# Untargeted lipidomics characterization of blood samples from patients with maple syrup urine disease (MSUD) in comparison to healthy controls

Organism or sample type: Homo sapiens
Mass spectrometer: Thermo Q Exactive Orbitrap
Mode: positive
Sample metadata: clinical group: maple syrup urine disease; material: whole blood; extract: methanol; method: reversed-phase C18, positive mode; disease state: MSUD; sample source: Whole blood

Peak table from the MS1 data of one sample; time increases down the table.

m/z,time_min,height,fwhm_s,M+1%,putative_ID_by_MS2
774.5622,2.30,1.1e6,6,54,
409.2709,2.30,8.8e5,6,23,
259.1900,2.30,5.5e5,6,15,
444.4041,2.30,4.7e5,6,30,
430.3886,2.30,4.5e5,8,30,
429.3681,2.30,4.3e5,6,25,
472.4354,2.30,3.9e5,6,32,
416.3728,2.30,2.7e5,6,30,
647.5113,2.32,2.1e6,4,-,SM 30:1;O2; C35H71N2O6P [M+H]+
796.5469,2.32,2.3e5,8,49,
856.5107,2.35,1.4e6,4,54,
673.5267,2.37,3.0e6,4,43,SM 32:2;O2; C37H73N2O6P [M+H]+
832.5105,2.37,1.8e6,5,52,PS 40:8; C46H74NO10P [M+H]+
368.4246,2.37,1.1e6,8,29,
984.5553,2.37,1.1e6,6,57,
405.2993,2.37,3.0e5,8,30,
338.3410,2.39,1.8e7,5,24,C22H44NO+
708.4137,2.39,7.9e6,4,42,
679.3622,2.39,5.9e6,4,37,
638.3358,2.39,4.6e6,4,-,
722.4292,2.39,3.2e6,4,-,
621.3093,2.39,2.7e6,4,-,C33H51O7P2+
808.5107,2.39,1.1e6,8,53,PS 38:6; C44H74NO10P [M+H]+
798.5621,2.39,3.1e5,10,-,C44H81NO9P+
396.3941,2.39,2.7e5,6,-,
592.4690,2.39,2.5e5,4,-,
139.1228,2.41,1.3e6,70,9,C8H15N2+
130.1590,2.41,8.6e5,91,9,
858.5242,2.41,4.6e5,8,86,
776.5760,2.41,3.9e5,10,38,
138.0913,2.41,3.0e5,124,-,
661.5268,2.43,1.0e6,5,-,SM 31:1;O2; C36H73N2O6P [M+H]+
441.2970,2.43,5.1e5,8,27,
157.1699,2.43,2.4e5,56,-,C9H21N2+
419.3149,2.45,5.4e6,8,28,C26H43O4+
834.5264,2.45,1.9e6,6,63,
876.5579,2.45,1.6e6,4,-,
784.5112,2.45,1.4e6,4,45,PS 36:4; C42H74NO10P [M+H]+
477.3681,2.45,1.3e6,8,31,
506.4201,2.45,1.3e6,6,34,
852.5583,2.45,8.9e5,4,-,PI 34:2; C43H79O13P [M+NH4]+
719.5683,2.45,6.1e5,5,-,C39H79N2O7P [M+H]+
599.5025,2.45,4.6e5,4,-,
520.4354,2.45,3.4e5,8,36,
712.4900,2.45,2.9e5,5,-,
457.2708,2.45,2.8e5,8,32,
687.5423,2.47,8.7e5,5,43,SM 33:2;O2; C38H75N2O6P [M+H]+
760.5109,2.47,4.7e5,4,-,PS 34:2; C40H74NO10P [M+H]+
802.5929,2.47,4.3e5,8,51,C44H85NO9P+
860.5398,2.47,4.1e5,5,58,
878.5710,2.47,2.8e5,6,-,
810.5263,2.50,9.2e6,5,49,PS 38:5; C44H76NO10P [M+H]+
800.5780,2.50,6.9e5,9,50,
902.5737,2.50,6.8e5,5,49,PI 38:5; C47H81O13P [M+NH4]+
717.5529,2.50,3.9e5,5,-,
832.5084,2.50,3.3e5,5,-,
625.5178,2.50,2.2e5,5,60,
675.5422,2.52,5.4e7,5,42,SM 32:1;O2; C37H75N2O6P [M+H]+
786.5262,2.52,2.3e6,5,46,
552.1956,2.52,4.3e5,5,43,
713.4962,2.52,3.4e5,6,-,
798.5260,2.54,6.7e5,5,-,C43H76NO10P [M+H]+
738.5049,2.54,6.2e5,8,-,
739.5108,2.54,5.1e5,5,-,
433.3305,2.54,4.4e5,8,29,
701.5577,2.56,5.5e7,5,44,SM 34:2;O2; C39H77N2O6P [M+H]+
690.5057,2.56,6.5e6,6,41,C37H73NO8P+
762.5265,2.56,4.3e6,4,46,
714.5050,2.56,3.2e6,4,43,
801.5505,2.56,3.0e6,8,51,
842.5769,2.56,2.3e6,4,-,
740.5203,2.56,1.2e6,5,45,
575.5022,2.56,1.2e6,5,45,
673.4791,2.56,5.8e5,4,-,
1228.7579,2.56,3.9e5,4,-,
854.5718,2.56,3.8e5,8,38,
697.4790,2.56,3.5e5,10,-,
825.6462,2.56,3.4e5,5,47,
860.6072,2.56,3.1e5,8,-,
836.5417,2.58,1.5e7,5,50,
904.5890,2.58,5.6e6,4,51,
887.5622,2.58,1.0e6,5,-,
704.5208,2.58,5.9e5,5,45,
829.6761,2.58,5.8e5,6,47,
594.4858,2.58,5.4e5,5,22,
778.5358,2.58,5.3e5,6,44,PC 36:6; C44H76NO8P [M+H]+
766.5352,2.58,3.0e5,6,-,
863.5615,2.58,2.7e5,6,83,
601.5182,2.58,2.2e5,6,33,
812.5418,2.60,5.5e7,5,49,
689.5578,2.60,4.9e7,5,43,
788.5418,2.60,1.2e7,5,48,
730.5363,2.60,8.6e6,4,50,PC 32:2; C40H76NO8P [M+H]+
727.5732,2.60,2.8e6,6,47,SM 36:3;O2; C41H79N2O6P [M+H]+
754.5364,2.60,2.4e6,5,48,
429.3718,2.60,2.0e6,5,32,C29H49O2+
627.5335,2.60,1.9e6,5,46,
716.5198,2.60,1.4e6,6,43,
721.5830,2.60,1.2e6,4,38,
834.5237,2.60,7.2e5,5,51,
804.5523,2.60,5.9e5,6,-,
880.5889,2.60,5.5e5,5,50,PI 36:2; C45H83O13P [M+NH4]+
366.3723,2.60,3.1e5,9,29,
838.5566,2.62,1.9e7,5,51,
447.3459,2.62,3.2e6,5,29,
719.5680,2.62,2.7e6,5,44,C39H79N2O7P [M+H]+
827.6613,2.62,7.6e5,5,47,
826.5569,2.62,7.1e5,6,-,
505.3988,2.62,4.4e5,5,-,
534.4509,2.62,3.1e5,6,35,
860.5391,2.62,2.8e5,5,-,
653.5480,2.62,2.7e5,4,25,
756.5515,2.64,1.4e7,6,48,
780.5515,2.64,1.3e7,5,48,
715.5730,2.64,2.7e6,5,-,SM 35:2;O2; C40H79N2O6P [M+H]+
830.5667,2.64,1.7e6,5,-,
776.5413,2.64,5.9e5,5,-,
792.5498,2.64,5.8e5,4,-,
907.6039,2.64,4.1e5,5,-,
762.5027,2.64,2.6e5,4,-,
692.5207,2.66,3.6e6,5,39,C37H75NO8P+
577.5173,2.66,9.8e5,4,41,
169.1697,2.66,3.2e5,49,-,
703.5726,2.68,2.5e8,5,44,
462.1452,2.68,6.8e6,5,37,
862.6222,2.68,4.3e6,4,-,
744.5514,2.68,4.2e6,6,46,
445.1187,2.68,2.5e6,5,35,
725.5544,2.68,1.7e6,5,-,
768.5516,2.68,1.3e6,5,54,
798.5618,2.68,2.8e5,5,-,
882.6032,2.68,2.4e5,6,-,
790.5571,2.70,2.4e7,5,46,
840.5718,2.70,1.7e7,5,50,
706.5366,2.70,5.2e6,5,41,PC 30:0; C38H76NO8P [M+H]+
738.5047,2.70,1.6e6,6,42,C41H73NO8P+
719.5394,2.70,1.1e6,5,-,
776.5784,2.70,6.4e5,6,46,
605.5475,2.70,6.3e5,13,33,
603.5321,2.70,5.5e5,8,36,
824.5758,2.70,2.8e5,5,65,
806.5667,2.73,1.0e8,5,51,
729.5881,2.73,7.1e7,5,46,SM 36:2;O2; C41H81N2O6P [M+H]+
732.5513,2.73,5.9e7,5,-,
832.5820,2.73,4.1e6,5,55,
770.5660,2.73,3.6e6,5,47,
840.6183,2.73,3.5e6,6,51,
714.5049,2.73,1.9e6,6,44,
755.6040,2.73,1.6e6,4,-,SM 38:3;O2; C43H83N2O6P [M+H]+
794.5651,2.73,1.5e6,5,43,
817.5748,2.73,1.4e6,5,-,
616.1740,2.73,5.7e5,5,-,
866.5862,2.73,5.5e5,6,-,
1487.1428,2.73,5.0e5,5,-,
866.6303,2.73,4.3e5,9,-,
805.6169,2.73,4.3e5,4,-,
1462.1331,2.73,4.3e5,4,135,
758.5670,2.75,5.9e8,4,47,
782.5668,2.75,2.4e8,5,50,
761.5761,2.75,1.4e7,4,-,
717.5882,2.75,1.3e7,5,41,SM 35:1;O2; C40H81N2O6P [M+H]+
764.5195,2.75,1.1e7,10,46,
816.6194,2.75,3.9e6,4,41,
189.6393,2.75,1.0e6,4,-,
804.5471,2.75,8.7e5,5,47,
195.6393,2.75,4.5e5,4,-,
185.0763,2.75,2.4e5,14,-,
720.5515,2.77,2.7e6,8,47,PC 31:0; C39H78NO8P [M+H]+
722.5099,2.77,1.6e6,4,-,C41H73NO7P+
690.5052,2.77,1.5e6,5,-,
796.5219,2.77,9.6e5,5,-,
826.5930,2.77,4.1e5,6,-,
784.5810,2.79,1.1e8,5,49,
740.5203,2.79,5.2e7,5,46,PE 36:4; C41H74NO8P [M+H]+
716.5205,2.79,2.7e7,4,43,
746.5668,2.79,6.7e6,5,42,
790.5328,2.79,4.1e6,4,-,
1475.0791,2.79,1.0e6,4,-,
743.6049,2.79,1.0e6,4,-,
820.5833,2.79,5.8e5,5,-,C47H83NO8P+
599.5011,2.79,4.5e5,5,-,
766.5355,2.81,5.2e7,5,47,
742.5348,2.81,3.1e7,4,42,
772.5823,2.81,1.4e7,4,46,C43H82NO8P [M+H]+
766.5711,2.81,1.1e7,4,47,
796.5818,2.81,6.5e6,5,49,C45H83NO8P+
842.6343,2.81,1.1e6,4,-,
139.1226,2.81,3.9e5,7,-,
720.6030,2.81,3.2e5,6,-,
734.5671,2.83,9.6e7,5,44,
731.6039,2.83,8.4e7,5,46,
768.5866,2.83,1.3e7,4,50,PC O-36:4; C44H82NO7P [M+H]+
748.5254,2.83,8.4e6,5,49,
742.5713,2.83,6.4e6,6,44,
792.5871,2.83,2.6e6,5,46,
793.5541,2.83,2.0e6,9,-,
756.5487,2.83,1.1e6,5,-,
704.5214,2.83,7.4e5,5,-,
807.6333,2.83,4.5e5,7,-,
822.5956,2.83,4.3e5,5,-,C47H85NO8P+
